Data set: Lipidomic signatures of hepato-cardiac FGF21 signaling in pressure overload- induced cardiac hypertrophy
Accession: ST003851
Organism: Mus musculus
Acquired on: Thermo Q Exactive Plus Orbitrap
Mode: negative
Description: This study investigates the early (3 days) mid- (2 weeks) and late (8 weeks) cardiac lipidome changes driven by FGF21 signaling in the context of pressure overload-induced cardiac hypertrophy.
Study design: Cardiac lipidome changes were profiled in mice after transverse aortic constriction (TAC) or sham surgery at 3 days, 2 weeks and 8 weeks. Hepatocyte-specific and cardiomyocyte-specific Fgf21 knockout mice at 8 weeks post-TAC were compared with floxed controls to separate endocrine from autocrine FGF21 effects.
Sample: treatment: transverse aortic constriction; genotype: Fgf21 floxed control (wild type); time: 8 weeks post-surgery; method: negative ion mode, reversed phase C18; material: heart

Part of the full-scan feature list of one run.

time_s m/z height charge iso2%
816 369.0360 6.6e4 - -
818 860.6184 1.5e5 1 -
818 176.8583 1.4e5 - -
818 449.0067 6.0e4 - -
818 1024.7389 1.5e5 1 -
818 1180.7953 1.1e5 - -
819 710.6311 2.6e5 1 -
819 727.6214 1.5e5 - -
819 389.0063 6.1e4 - -
820 240.8250 2.8e5 - -
820 199.8501 2.5e5 - -
820 201.8582 1.7e5 - -
820 249.8919 1.0e5 - -
820 198.8636 9.0e4 - -
821 678.6049 4.0e5 - -
821 247.8922 3.9e5 - -
821 242.8233 1.9e5 - -
821 219.8748 1.3e5 - -
821 338.8581 1.1e5 - -
821 1056.7407 9.1e4 1 -
821 341.1961 8.0e4 - -
821 192.8554 7.7e4 - -
821 206.9719 7.2e4 - -
821 200.8504 6.4e4 - -
821 304.8660 6.4e4 - -
822 669.5796 3.5e5 1 -
822 244.8228 3.4e5 - -
822 173.8813 8.4e4 - -
823 684.6155 2.9e5 - -
823 245.8243 1.8e5 - -
823 820.6452 1.2e5 1 -
823 218.8773 1.2e5 - -
823 808.6238 1.1e5 - -
823 197.8514 9.1e4 - -
823 209.8798 8.5e4 - -
823 786.6030 7.7e4 - -
824 859.6641 3.9e5 - -
824 171.8842 2.7e5 - -
824 199.8502 2.5e5 - -
824 248.8256 2.0e5 - -
824 334.8556 1.7e5 - -
824 701.6061 1.4e5 - -
824 335.8566 1.1e5 - -
824 332.8559 9.7e4 - -
824 195.8543 8.4e4 - -
824 216.8532 6.3e4 - -
825 242.9057 3.0e5 - -
825 832.6251 1.9e5 1 -
825 210.8478 1.5e5 - -
825 190.8583 9.7e4 - -
825 172.8886 8.9e4 - -
825 308.9981 7.6e4 - -
825 846.6599 7.3e4 - -
825 874.7004 3.7e5 1 -
825 336.8563 2.9e5 - -
825 330.8575 1.4e5 - -
826 806.6080 3.3e5 1 -
826 893.6681 2.2e5 - -
826 900.6712 1.9e5 1 -
826 333.8567 1.8e5 - -
826 221.8782 1.2e5 - -
826 197.8071 8.0e4 - -
826 1050.7548 6.3e4 - -
826 230.9865 6.2e4 - -
826 197.9056 6.2e4 - -
827 792.5827 3.1e5 1 -
827 836.6181 2.3e5 1 -
827 962.6871 2.2e5 1 -
827 1018.7430 2.1e5 1 -
827 236.9299 1.8e5 - -
827 401.0429 6.8e4 - -
827 248.9990 5.9e4 - -
828 885.7077 2.7e5 1 -
828 176.8583 1.6e5 - -
828 369.0362 8.0e4 - -
830 723.5360 8.9e4 - -
830 605.0267 6.2e4 - -
830 224.9980 6.1e4 - -
830 799.6611 3.3e5 - -
830 799.6730 3.0e5 1 30
830 927.6796 2.6e5 1 -
830 1008.6220 2.4e5 1 33
830 742.6323 1.8e5 1 -
830 1007.6232 1.7e5 - -
830 582.5305 1.7e5 - -
830 758.6079 1.5e5 1 -
830 405.0172 1.1e5 - -
830 399.0104 8.2e4 - -
830 455.0143 6.8e4 - -
830 713.6213 6.5e4 - -
830 367.0206 6.3e4 - -
830 625.0499 6.2e4 - -
830 195.0065 6.2e4 - -
831 725.6422 1.6e5 - -
831 862.6545 1.6e5 1 -
831 473.2829 1.5e5 - -
831 839.6198 1.4e5 1 -
831 237.1242 6.3e4 - -
831 541.0505 6.2e4 - -
831 1044.8572 5.9e4 1 -
831 547.0582 5.9e4 - -
832 808.6241 1.8e5 1 -
832 1125.8629 7.6e4 - -
832 300.9919 7.2e4 - -
832 623.0543 6.5e4 - -
832 1140.8822 6.2e4 - -
833 1100.7696 3.6e5 1 -
833 812.6193 8.2e4 - -
833 483.0087 7.3e4 - -
833 301.0119 7.1e4 - -
833 543.0468 7.1e4 - -
834 782.6076 2.0e5 1 -
834 245.0041 9.6e4 - -
834 515.0150 7.7e4 - -
834 230.9880 6.7e4 - -
834 659.0358 6.4e4 - -
834 377.0049 6.3e4 - -
834 385.0311 6.3e4 - -
834 599.0346 6.2e4 - -
834 767.0544 5.9e4 - -
835 888.6712 2.8e5 1 -
835 1000.7387 2.5e5 1 -
835 423.0082 8.2e4 - -
835 421.0122 7.1e4 - -
835 265.0106 6.9e4 - -
835 435.0277 5.9e4 - -
837 1026.7546 1.5e5 1 -
837 938.6872 1.2e5 1 -
838 206.9417 3.0e5 - -
838 235.9305 7.9e4 - -
838 161.8844 3.6e5 - -
838 199.8502 2.3e5 - -
838 176.8583 1.6e5 - -
838 246.8947 1.3e5 - -
838 698.6316 1.2e5 1 -
838 579.0279 8.1e4 - -
838 238.9321 7.7e4 - -
838 445.0120 6.7e4 - -
838 367.0039 6.5e4 - -
838 517.0313 6.4e4 - -
838 254.0058 6.2e4 - -
838 263.0115 6.1e4 - -
839 1007.7335 3.0e5 1 -
839 200.9392 2.9e5 - -
839 826.6345 1.5e5 - -
839 233.9303 1.2e5 - -
839 208.8484 9.9e4 - -
839 212.9973 9.8e4 - -
839 1028.8659 9.2e4 - -
839 319.0024 7.8e4 - -
839 164.9957 7.5e4 - -
839 685.0513 7.4e4 - -
839 1033.7495 7.0e4 - -
839 389.0061 7.0e4 - -
839 279.0064 6.9e4 - -
839 559.0414 6.8e4 - -
839 176.9970 6.6e4 - -
839 467.0338 6.5e4 - -
839 717.0574 6.5e4 - -
839 607.0596 6.3e4 - -
839 180.8894 6.0e4 - -
839 493.0497 5.9e4 - -
839 513.0359 5.9e4 - -
840 1076.7698 2.8e5 1 26
840 210.8479 1.8e5 - -
840 232.9295 6.9e4 - -
840 655.0412 5.9e4 - -
841 800.6185 2.5e5 1 -
841 180.9907 6.1e4 - -
841 274.9959 6.0e4 - -
841 271.0211 6.0e4 - -
842 164.8943 3.6e5 - -
842 199.8502 2.4e5 - -
842 495.0288 6.7e4 - -
842 353.0047 6.1e4 - -
842 385.0313 5.9e4 - -
843 188.8866 3.6e5 - -
843 1052.7703 3.4e5 1 25
843 876.6507 1.3e5 - -
843 231.9313 6.0e4 - -
844 806.5983 3.6e5 - -
844 1057.7496 1.4e5 1 -
844 347.0140 6.0e4 - -
845 862.7116 1.9e5 - -
845 216.8532 6.4e4 - -
847 199.8502 2.4e5 - -
848 984.7439 1.3e5 1 -
849 826.6346 3.5e5 1 -
850 210.8479 1.9e5 - -
850 890.6982 1.1e5 1 -
850 694.6369 2.5e5 1 -
850 711.6268 9.6e4 - -
851 242.8234 2.4e5 - -
851 685.6108 6.4e4 - -
852 668.6208 1.6e5 - -
852 1029.7733 7.0e4 - -
853 1028.8637 1.3e5 1 -
854 189.8880 2.3e5 - -
854 206.9719 9.2e4 - -
854 1125.8498 8.7e4 1 -
854 304.8661 6.3e4 - -
854 244.8229 3.7e5 - -
854 334.8556 1.9e5 - -
855 729.6369 7.8e4 - -
856 712.6472 2.1e5 1 -
856 794.5983 3.0e5 1 -
856 670.5921 2.3e5 - -
856 852.6498 6.1e4 - -
857 814.6345 8.1e4 - -
857 230.9881 8.0e4 - -
858 581.5271 1.5e5 - -
858 355.0202 1.5e5 - -
858 159.0552 1.1e5 - -
858 1310.1230 1.0e5 1 -
858 222.8737 9.5e4 - -
858 625.0502 7.6e4 - -
858 246.9013 7.6e4 - -
858 321.0181 7.4e4 - -
858 429.0371 6.9e4 - -
858 671.4671 6.8e4 - -
858 252.9905 6.4e4 - -
858 209.9483 6.3e4 - -
858 427.0212 6.2e4 - -
858 377.0250 6.2e4 - -
858 878.5931 6.2e4 - -
858 367.0040 6.1e4 - -
858 575.0531 5.9e4 - -
859 170.8321 4.0e5 - -
859 199.8502 3.8e5 - -
859 195.8543 3.8e5 - -
859 637.5897 3.4e5 1 -
859 168.8351 3.1e5 - -
859 161.9124 2.7e5 - -
859 176.8584 2.7e5 - -
859 173.8813 2.6e5 - -
859 153.8674 2.5e5 - -
859 210.8479 2.4e5 - -
859 746.6159 2.2e5 - -
859 1011.8724 2.1e5 1 -
859 172.8291 2.1e5 - -
859 201.8582 2.1e5 - -
859 165.8362 2.0e5 - -
859 246.8948 2.0e5 - -
859 713.6212 2.0e5 - -
859 163.8391 1.7e5 - -
859 218.8774 1.7e5 - -
859 279.1717 1.7e5 - -
859 235.1086 1.6e5 - -
859 730.6198 1.5e5 - -
859 199.8483 1.5e5 - -
859 473.2828 1.4e5 - -
859 208.8484 1.4e5 - -
859 219.8323 1.3e5 - -
859 249.8919 1.3e5 - -
859 323.0138 1.1e5 - -
859 155.8644 1.1e5 - -
859 192.9885 1.1e5 - -
859 220.8725 1.0e5 - -
859 197.9056 9.8e4 - -
859 212.9102 8.7e4 - -
859 214.0980 8.3e4 - -
859 219.0044 8.3e4 - -
859 611.0343 7.9e4 - -
859 209.0925 7.7e4 - -
859 212.9971 7.7e4 - -
859 723.4984 7.6e4 - -
859 397.0311 7.5e4 - -
859 231.0047 7.4e4 - -
859 397.2273 6.8e4 - -
859 224.8707 6.7e4 - -
859 299.1492 6.4e4 - -
859 246.8916 6.3e4 - -
859 417.0173 6.2e4 - -
859 177.9075 6.2e4 - -
859 537.0181 5.8e4 - -
861 1054.7861 2.3e5 1 -
861 706.6364 2.2e5 1 -
861 1035.7650 1.0e5 1 -
861 365.0247 7.7e4 - -
861 483.0457 6.3e4 - -
861 367.0204 6.0e4 - -
861 661.0319 5.9e4 - -
862 258.9008 1.6e5 - -
862 338.8581 1.3e5 - -
862 289.0118 7.8e4 - -
862 209.0035 7.6e4 - -
862 332.9985 6.2e4 - -
863 332.8560 1.1e5 - -
863 176.8865 9.6e4 - -
863 511.0399 8.0e4 - -
863 485.0247 6.2e4 - -
865 222.8776 2.8e5 - -
865 248.8257 2.1e5 - -
865 887.7238 1.2e5 1 -
865 230.9312 1.1e5 - -
866 187.8878 3.9e5 - -
866 243.8241 3.7e5 - -
866 161.8928 3.6e5 - -
866 186.8871 2.5e5 - -
866 219.8780 1.8e5 - -
866 335.8568 1.3e5 - -
866 161.8883 7.7e4 - -
866 487.0206 7.4e4 - -
866 212.9972 6.3e4 - -
867 155.8858 2.3e5 - -
867 890.6867 1.3e5 1 -
868 1004.7701 1.4e5 1 -
868 304.8661 6.5e4 - -
869 779.5993 2.1e5 1 -
869 245.8243 2.0e5 - -
869 916.7027 1.9e5 1 -
869 312.1674 5.9e4 - -
869 203.9402 3.0e5 - -
869 333.8566 1.8e5 - -
869 330.8576 1.6e5 - -
869 417.0003 6.2e4 - -
870 242.9057 3.4e5 - -
870 240.8251 3.2e5 - -
870 336.8563 3.1e5 - -
870 210.8479 1.8e5 - -
870 720.6528 8.2e4 - -
870 177.8879 6.9e4 - -
870 515.0523 6.0e4 - -
871 175.8877 1.0e5 - -
871 307.0023 8.0e4 - -
872 684.6074 3.8e5 1 -
872 828.6500 2.9e5 1 -
872 268.9858 8.0e4 - -
872 221.0241 6.3e4 - -
872 168.9907 5.9e4 - -
872 621.0383 5.9e4 - -
873 234.9292 1.3e5 - -
873 453.0184 6.3e4 - -
874 1012.7752 2.1e5 1 -
874 541.0311 6.8e4 - -
874 633.0373 6.0e4 - -
875 746.6152 1.1e5 - -
875 597.0188 6.2e4 - -
875 206.9879 5.9e4 - -
876 248.9956 6.2e4 - -
876 585.0189 6.0e4 - -
876 230.9880 5.9e4 - -
877 1493.9499 1.5e5 1 -
877 184.8887 3.2e5 - -
877 746.6148 8.1e4 - -
878 164.9957 6.6e4 - -
879 247.8237 7.7e4 - -
879 210.8478 1.9e5 - -
880 212.9973 7.5e4 - -
880 230.9879 6.1e4 - -
881 1011.7645 6.0e4 - -
881 581.5271 1.9e5 1 -
881 247.1087 6.8e4 - -
881 205.0975 6.5e4 - -
881 203.0818 6.2e4 - -
882 245.9031 2.7e5 - -
882 195.8100 2.7e5 - -
882 197.8071 2.6e5 - -
882 246.8947 2.5e5 - -
882 170.8321 2.4e5 - -
882 209.8799 1.9e5 - -
882 609.5580 1.8e5 - -
882 249.8918 1.7e5 - -
882 746.6148 1.6e5 - -
882 172.8291 1.3e5 - -
882 159.0552 1.3e5 - -
882 213.8464 8.6e4 - -
882 224.8706 6.3e4 - -
884 204.8782 3.6e5 - -
884 176.8584 3.6e5 - -
884 205.8770 3.6e5 - -
884 192.8554 3.6e5 - -
884 206.8500 3.3e5 - -
884 211.8493 2.9e5 - -
884 195.8543 2.8e5 - -
884 201.8791 2.6e5 - -
884 173.8813 2.5e5 - -
884 180.8550 2.5e5 - -
884 179.8561 2.4e5 - -
884 214.8508 2.4e5 - -
884 214.8458 2.2e5 - -
884 206.8784 2.1e5 - -
884 208.8484 2.1e5 - -
884 243.9528 2.1e5 - -
884 168.8351 2.0e5 - -
884 203.8774 1.8e5 - -
884 163.8391 1.8e5 - -
884 184.8577 1.7e5 - -
884 165.8362 1.6e5 - -
884 218.8751 1.4e5 - -
884 181.8562 1.4e5 - -
884 211.8462 1.4e5 - -
884 156.0654 1.3e5 - -
884 153.8673 1.3e5 - -
884 199.8042 1.2e5 - -
884 212.8451 1.2e5 - -
884 239.8681 1.1e5 - -
884 220.8724 1.0e5 - -
884 410.1628 9.4e4 - -
884 216.8479 9.0e4 - -
